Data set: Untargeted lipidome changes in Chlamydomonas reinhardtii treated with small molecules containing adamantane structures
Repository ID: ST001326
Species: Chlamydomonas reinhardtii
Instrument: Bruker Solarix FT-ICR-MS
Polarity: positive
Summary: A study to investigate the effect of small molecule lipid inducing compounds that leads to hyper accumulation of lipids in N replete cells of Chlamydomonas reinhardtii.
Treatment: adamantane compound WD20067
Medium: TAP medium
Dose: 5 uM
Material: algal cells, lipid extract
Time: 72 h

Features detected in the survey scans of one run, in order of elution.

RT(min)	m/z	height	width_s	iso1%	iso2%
27.72	1637.102	4.0e6	7	108	90
27.72	1445.100	2.6e6	7	-	-
27.72	260.925	2.5e6	14	39	-
27.72	818.587	1.8e6	13	85	-
27.73	260.905	6.1e6	10	-	-
27.73	195.674	6.0e6	14	-	-
27.73	260.889	3.7e6	12	-	-
27.74	1550.140	4.9e6	11	-	-
27.74	1589.178	2.0e6	7	-	-
27.75	1552.275	3.8e6	14	117	61
27.75	260.914	3.6e6	9	-	-
27.75	825.622	3.0e6	23	42	-
27.75	826.737	2.6e6	19	-	-
27.75	195.683	2.5e6	11	-	-
27.75	391.890	1.9e6	13	-	-
27.76	1588.361	4.6e6	13	-	-
27.76	391.878	3.4e6	14	-	-
27.76	411.839	2.8e6	15	-	-
27.76	900.744	2.7e6	5	-	-
27.76	915.767	2.6e6	8	-	-
27.76	928.569	2.1e6	9	-	-
27.77	1589.372	7.2e6	13	-	-
27.77	260.900	6.6e6	11	58	-
27.77	773.688	5.0e6	11	106	-
27.77	823.598	4.4e6	18	45	-
27.77	773.579	4.3e6	10	104	-
27.77	1591.385	3.0e6	13	-	-
27.77	1446.105	2.9e6	17	54	-
27.77	810.714	2.7e6	19	68	-
27.77	773.648	2.7e6	5	108	-
27.77	774.309	2.7e6	9	53	-
27.77	773.808	2.4e6	11	121	-
27.77	195.928	2.3e6	11	-	-
27.77	851.569	2.2e6	17	-	-
27.77	824.569	2.2e6	17	58	-
27.77	823.544	2.0e6	14	-	-
27.77	1546.653	1.9e6	12	149	-
27.78	1639.292	7.5e6	19	-	-
27.78	425.354	5.8e6	17	61	-
27.78	783.483	4.0e6	9	-	-
